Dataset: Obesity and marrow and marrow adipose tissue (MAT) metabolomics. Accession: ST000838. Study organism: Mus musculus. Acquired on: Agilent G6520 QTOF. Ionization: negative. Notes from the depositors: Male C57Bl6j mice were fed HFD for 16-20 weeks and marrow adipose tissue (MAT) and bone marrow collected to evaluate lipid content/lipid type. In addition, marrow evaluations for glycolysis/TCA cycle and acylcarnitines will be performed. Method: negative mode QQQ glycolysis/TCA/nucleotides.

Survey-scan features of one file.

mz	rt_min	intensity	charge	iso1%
633.284	2.23	2.1e3	1	32
429.187	2.23	1.7e3	-	-
431.181	2.23	1.5e3	-	-
389.152	2.23	1.5e3	-	-
617.285	2.23	1.4e3	-	-
675.316	2.23	9.7e2	-	-
519.221	2.25	4.3e3	1	20
461.188	2.25	3.8e3	-	-
535.230	2.25	3.1e3	-	-
591.251	2.25	2.9e3	1	26
593.261	2.25	2.7e3	1	31
649.287	2.25	2.6e3	-	-
459.186	2.25	2.6e3	-	-
505.219	2.25	2.5e3	-	-
533.222	2.25	2.2e3	-	-
463.195	2.25	2.0e3	-	-
401.157	2.25	2.0e3	-	-
475.194	2.25	2.0e3	-	-
607.262	2.25	1.9e3	-	-
537.235	2.25	1.9e3	-	-
563.251	2.25	1.9e3	-	-
561.249	2.25	1.8e3	-	-
609.262	2.25	1.8e3	-	-
521.232	2.25	1.8e3	-	-
667.294	2.25	1.7e3	-	-
343.120	2.25	1.5e3	-	-
647.281	2.25	1.5e3	-	-
419.178	2.25	1.5e3	-	-
723.321	2.25	1.5e3	-	-
481.227	2.25	1.5e3	-	-
539.262	2.25	1.4e3	1	26
707.324	2.25	1.4e3	-	-
547.236	2.25	1.3e3	-	-
637.292	2.25	1.2e3	-	-
685.312	2.25	1.2e3	-	-
705.326	2.25	1.1e3	-	-
491.219	2.25	1.1e3	-	-
583.293	2.25	1.1e3	-	-
709.322	2.25	1.0e3	-	-
663.290	2.25	1.0e3	-	-
639.305	2.25	1.0e3	-	-
669.315	2.25	9.7e2	-	-
677.307	2.25	9.2e2	-	-
579.260	2.27	1.3e3	-	-
258.922	2.27	1.2e3	-	-
487.284	2.32	1.5e3	-	-
489.279	2.32	1.1e3	-	-
116.072	2.32	1.0e3	-	-
128.036	2.33	3.5e3	-	-
282.253	2.33	1.1e3	-	-
248.973	2.37	1.2e4	-	-
227.203	2.40	1.0e3	-	-
421.228	2.42	7.4e4	1	23
479.188	2.43	1.6e3	-	-
325.185	2.62	1.7e3	1	19
311.169	2.68	1.8e3	1	30
279.234	2.72	2.6e3	-	-
283.265	2.83	3.5e4	1	20
269.251	2.85	1.1e3	-	-
281.250	2.86	5.5e3	1	20
277.145	2.88	9.6e2	-	-
269.248	2.90	1.5e3	1	27
255.234	2.96	2.2e4	1	20
421.227	3.06	2.9e3	-	-
325.019	3.06	9.9e2	-	-
621.321	3.06	9.9e2	-	-
297.246	3.06	9.6e2	-	-
210.933	3.08	1.9e3	-	-
292.892	3.08	1.2e3	-	-
258.923	3.10	1.7e3	1	25
268.902	3.10	9.9e2	-	-
253.218	3.11	1.2e3	-	-
227.203	3.13	2.9e3	1	19
241.219	3.13	1.4e3	-	-
249.976	3.15	1.8e3	-	-
154.948	3.30	1.2e3	-	-
364.891	3.31	1.3e3	-	-
403.199	3.35	1.8e3	-	-
199.170	3.45	2.1e3	-	-
487.278	3.45	1.0e3	-	-
477.237	3.49	1.5e3	-	-
419.196	3.51	1.2e3	-	-
210.932	3.63	2.5e3	-	-
197.808	3.68	1.3e3	-	-
287.913	3.71	1.0e3	-	-
336.900	3.79	1.1e3	-	-
171.139	3.81	1.2e3	-	-
292.893	3.89	1.4e3	-	-
312.908	3.89	1.0e3	-	-
279.234	3.91	1.2e3	-	-
289.129	3.98	2.1e3	-	-
261.058	4.12	1.2e3	-	-
273.137	4.12	1.0e3	-	-
279.234	4.21	1.5e3	-	-
110.977	4.36	9.3e2	-	-
292.892	4.39	1.3e3	-	-
217.109	4.52	1.7e3	-	-
287.913	4.61	1.3e3	-	-
364.890	4.64	1.6e3	-	-
366.889	4.64	9.7e2	-	-
268.901	4.77	9.4e2	-	-
233.925	4.80	1.6e3	-	-
268.904	4.89	9.3e2	-	-
325.020	4.92	1.7e3	-	-
330.922	4.92	9.9e2	-	-
233.923	4.94	1.3e3	-	-
234.925	4.94	1.3e3	-	-
287.912	5.07	1.1e3	-	-
249.977	5.12	1.1e3	-	-
292.892	5.19	1.4e3	-	-
245.104	5.29	1.2e3	-	-
248.045	5.47	9.3e2	-	-
121.030	5.80	2.5e3	-	-
175.044	5.82	6.3e3	-	-
207.070	5.82	3.2e3	-	-
272.884	5.87	1.0e3	-	-
176.046	5.92	9.4e2	-	-
195.811	5.95	1.1e3	-	-
268.904	6.08	9.4e2	-	-
284.269	6.10	1.3e3	-	-
134.895	6.45	2.1e3	-	-
258.922	6.45	1.7e3	-	-
261.057	6.45	1.4e3	-	-
312.908	6.46	1.4e3	-	-
330.922	6.48	1.0e3	-	-
209.936	6.48	9.5e2	-	-
233.925	6.50	1.7e3	-	-
336.900	6.50	1.3e3	-	-
247.042	6.53	5.8e3	1	17
256.237	6.71	1.5e3	-	-
287.911	6.74	1.0e3	-	-
310.903	7.09	1.5e3	-	-
325.020	7.16	1.7e3	-	-
279.234	7.26	1.1e3	-	-
194.906	7.42	1.1e3	-	-
279.236	7.42	1.1e3	-	-
268.903	7.57	1.1e3	-	-
310.904	7.74	1.0e3	-	-
256.237	7.81	1.4e3	-	-
176.046	7.81	1.0e3	-	-
339.035	7.89	9.3e2	-	-
233.924	8.02	1.4e3	-	-
287.913	8.15	1.2e3	-	-
339.036	8.30	9.3e2	-	-
279.233	8.40	1.2e3	-	-
249.975	8.44	1.7e3	-	-
345.091	8.47	1.3e3	-	-
274.052	8.47	1.2e3	-	-
195.811	8.49	1.3e3	-	-
199.804	8.49	9.8e2	-	-
287.913	8.60	1.0e3	-	-
339.034	8.67	1.2e3	-	-
327.017	8.73	1.1e3	-	-
261.056	8.83	9.6e2	-	-
268.901	8.85	9.2e2	-	-
310.900	8.90	9.3e2	-	-
312.906	9.22	9.6e2	-	-
248.044	9.33	1.1e3	-	-
585.344	9.50	1.6e3	-	-
621.322	9.50	1.2e3	1	55
325.189	9.50	1.0e3	-	-
249.977	9.51	1.4e3	-	-
268.902	9.51	1.1e3	-	-
233.923	9.55	1.2e3	-	-
339.035	9.63	1.4e3	-	-
256.237	9.71	1.5e3	-	-
227.202	9.71	9.3e2	-	-
274.053	9.85	1.8e3	-	-
92.928	9.88	9.4e2	-	-
233.925	9.93	1.8e3	-	-
279.234	9.98	1.1e3	-	-
325.186	10.04	9.3e2	-	-
195.811	10.06	1.5e3	-	-
250.982	10.13	9.3e2	-	-
327.018	10.21	1.3e3	-	-
268.902	10.21	1.1e3	-	-
287.912	10.24	9.5e2	-	-
311.171	10.29	1.2e3	-	-
380.978	10.34	9.2e2	-	-
339.038	10.52	1.3e3	-	-
292.893	10.62	1.4e3	-	-
345.093	10.64	1.1e3	-	-
284.269	10.69	1.5e3	-	-
325.185	10.69	1.1e3	-	-
312.908	10.69	9.3e2	-	-
136.892	10.71	9.8e2	-	-
248.044	10.91	9.6e2	-	-
325.185	11.07	9.3e2	-	-
274.052	11.22	1.8e3	-	-
287.912	11.27	1.4e3	-	-
279.233	11.29	1.3e3	-	-
470.258	11.35	9.5e2	-	-
345.091	11.50	1.4e3	-	-
327.018	11.52	1.6e3	-	-
339.035	11.52	1.5e3	-	-
421.227	11.54	1.8e3	-	-
207.070	11.54	1.7e3	-	-
380.977	11.54	1.5e3	-	-
311.171	11.54	1.3e3	-	-
621.319	11.54	1.3e3	-	-
585.347	11.54	1.2e3	-	-
194.905	11.60	9.3e2	-	-
268.901	11.64	1.5e3	-	-
258.922	11.65	1.5e3	-	-
325.020	11.67	3.6e3	1	17
59.014	11.75	2.0e3	-	-
281.249	12.00	1.9e3	-	-
489.277	12.10	1.2e3	-	-
366.888	12.12	1.4e3	-	-
346.877	12.20	9.6e2	-	-
345.091	12.23	1.5e3	-	-
503.270	12.25	1.2e3	-	-
268.905	12.37	9.8e2	-	-
489.276	12.40	1.2e3	1	34
461.269	12.43	1.5e3	-	-
470.256	12.68	1.3e3	-	-
336.902	12.75	1.0e3	-	-
346.879	12.80	1.0e3	-	-
503.275	12.91	1.1e3	-	-
348.874	13.11	9.9e2	-	-
312.906	13.19	1.1e3	-	-
488.283	13.33	1.0e3	-	-
339.033	13.34	1.0e3	-	-
529.292	13.36	9.6e2	-	-
270.902	13.49	9.2e2	-	-
281.247	13.53	1.7e3	1	27
284.269	13.53	1.2e3	-	-
279.234	13.53	1.1e3	-	-
489.279	13.61	1.5e3	-	-
209.935	13.72	9.4e2	-	-
463.273	13.77	9.4e2	-	-
248.973	13.86	7.5e4	-	-
312.908	13.94	1.2e3	-	-
136.891	14.02	9.9e2	-	-
529.292	14.06	9.7e2	-	-
174.955	14.11	1.2e3	-	-
290.906	14.12	9.8e2	-	-
274.053	14.16	1.2e3	-	-
199.805	14.19	1.4e3	-	-
274.051	14.24	1.1e3	-	-
370.870	14.24	1.0e3	-	-
501.267	14.27	1.0e3	-	-
194.906	14.37	9.5e2	-	-
249.976	14.40	2.8e3	-	-
472.247	14.49	9.4e2	-	-
515.284	14.70	9.7e2	-	-
256.238	14.77	1.2e3	-	-
59.014	14.79	9.3e2	-	-
348.874	14.87	1.1e3	-	-
162.839	14.90	3.6e3	-	-
513.297	14.92	1.0e3	-	-
515.288	14.94	1.0e3	-	-
289.909	14.95	9.4e2	-	-
306.074	15.05	1.3e3	-	-
515.281	15.05	9.3e2	-	-
258.922	15.07	1.6e3	-	-
164.836	15.08	1.4e3	-	-
345.091	15.10	1.3e3	-	-
160.842	15.17	4.0e3	-	-
470.257	15.17	1.4e3	1	34
309.102	15.23	1.7e3	-	-
306.077	15.30	1.9e3	-	-
194.906	15.30	1.1e3	-	-
370.870	15.32	1.3e3	-	-
515.283	15.32	1.0e3	-	-
268.902	15.33	1.7e3	-	-
256.237	15.40	1.2e3	-	-
444.241	15.45	1.1e3	-	-
274.052	15.47	1.0e3	-	-
472.249	15.47	9.2e2	-	-
290.906	15.48	1.0e3	-	-
195.811	15.50	2.2e3	-	-
529.293	15.57	9.3e2	-	-
348.873	15.65	1.0e3	-	-
515.282	15.66	1.1e3	-	-
289.910	15.70	1.0e3	-	-
197.808	15.73	2.8e3	-	-
59.014	15.81	1.3e3	-	-
396.866	15.86	9.7e2	-	-
309.102	16.01	3.1e3	1	26
462.269	16.05	1.1e3	-	-
370.870	16.06	1.4e3	-	-
348.876	16.11	1.1e3	-	-
270.900	16.26	9.7e2	-	-
462.267	16.26	9.2e2	-	-
530.318	16.29	9.7e2	-	-
59.014	16.31	2.1e3	-	-
501.270	16.33	1.0e3	-	-
59.014	16.46	2.7e3	-	-
515.285	16.48	1.1e3	1	41
348.876	16.49	1.0e3	-	-
284.267	16.53	1.2e3	-	-
238.980	16.54	1.1e3	-	-
501.267	16.58	1.4e3	1	47
346.878	16.59	1.7e3	-	-
635.359	16.59	9.8e2	-	-
194.906	16.64	1.1e3	-	-
198.955	16.64	9.5e2	-	-
59.014	16.69	2.7e3	-	-
488.283	16.69	1.5e3	-	-
462.272	16.69	1.2e3	-	-
287.913	16.71	2.3e3	-	-
315.043	16.73	4.4e3	-	-
339.037	16.73	1.0e3	-	-
268.902	16.74	1.8e3	-	-
306.075	16.74	9.7e2	-	-
311.907	16.76	1.2e3	-	-
470.258	16.76	1.2e3	1	40
59.014	16.78	2.4e3	-	-
327.017	16.79	1.5e3	-	-
513.298	16.81	1.1e3	1	52
291.090	16.89	1.1e3	-	-
256.238	16.91	1.4e3	-	-
329.032	16.92	2.2e3	-	-
444.239	16.92	1.0e3	-	-
345.092	16.94	1.2e3	-	-
529.294	16.96	9.6e2	-	-
284.269	16.97	1.0e3	-	-
247.044	16.99	2.2e3	-	-
501.263	17.01	9.7e2	-	-
188.982	17.02	1.6e3	-	-
187.098	17.06	1.5e3	-	-
59.014	17.07	4.8e3	-	-
311.905	17.12	1.2e3	-	-
59.015	17.17	6.0e3	-	-
407.283	17.19	1.3e3	-	-
311.909	17.19	9.3e2	-	-
313.054	17.22	9.8e2	-	-
279.234	17.26	1.1e3	-	-
74.024	17.27	1.9e3	-	-
241.001	17.27	1.3e3	-	-
137.028	17.29	3.5e4	-	-
59.014	17.29	4.3e3	-	-
119.018	17.31	1.0e4	-	-
136.024	17.32	1.2e3	-	-
59.014	17.47	7.6e3	-	-
138.977	17.47	9.8e2	-	-
173.958	17.47	9.7e2	-	-
268.902	17.52	1.8e3	-	-
311.904	17.52	1.2e3	-	-
289.909	17.52	1.1e3	-	-
287.911	17.57	2.0e3	-	-
513.298	17.57	9.9e2	-	-
462.267	17.64	1.0e3	-	-
530.321	17.67	1.1e3	-	-
290.909	17.67	9.3e2	-	-
59.014	17.69	4.5e3	-	-
339.035	17.70	1.0e3	-	-
345.090	17.70	1.0e3	-	-
470.256	17.70	9.7e2	-	-
365.891	17.70	9.5e2	-	-
284.267	17.72	1.0e3	-	-
288.910	17.79	6.1e3	1	17
293.892	17.82	1.1e3	-	-
309.102	17.87	1.2e3	-	-
265.043	17.90	1.2e4	-	-
363.009	17.90	9.7e2	-	-
348.906	17.92	2.7e3	1	17
291.084	17.92	2.3e3	-	-
252.915	17.92	1.9e3	-	-
96.965	17.92	1.3e3	-	-
444.905	17.94	1.1e3	-	-
270.936	17.97	1.5e3	-	-
198.955	17.97	1.2e3	-	-
59.014	17.99	3.7e3	-	-
259.021	18.00	1.1e3	-	-
513.297	18.07	9.9e2	-	-
366.904	18.10	2.1e3	-	-
293.893	18.10	9.6e2	-	-
501.268	18.12	1.3e3	-	-
505.279	18.12	1.1e3	-	-
287.919	18.15	2.2e3	-	-
59.014	18.15	1.9e3	-	-
289.917	18.15	1.1e3	-	-
339.034	18.15	1.1e3	-	-
345.091	18.17	9.2e2	-	-
284.271	18.18	1.3e3	-	-
174.955	18.18	1.1e3	-	-
530.316	18.18	1.0e3	-	-
256.237	18.20	1.3e3	-	-
515.286	18.25	1.2e3	-	-
346.878	18.27	1.6e3	-	-
268.900	18.27	1.4e3	-	-
325.020	18.28	2.5e3	1	22
470.258	18.28	1.3e3	-	-
446.237	18.28	9.8e2	-	-
312.906	18.30	1.9e3	-	-
274.051	18.30	1.0e3	-	-
337.900	18.32	1.0e3	-	-
360.075	18.38	3.0e3	-	-
361.075	18.40	2.4e4	-	-
121.029	18.40	2.0e3	-	-
439.054	18.40	1.1e3	-	-
419.035	18.42	1.7e3	-	-
59.014	18.43	4.4e3	-	-
165.019	18.43	1.9e3	-	-
313.055	18.48	1.1e3	-	-
444.243	18.50	1.3e3	-	-
513.300	18.50	1.1e3	-	-
327.018	18.60	1.4e3	-	-
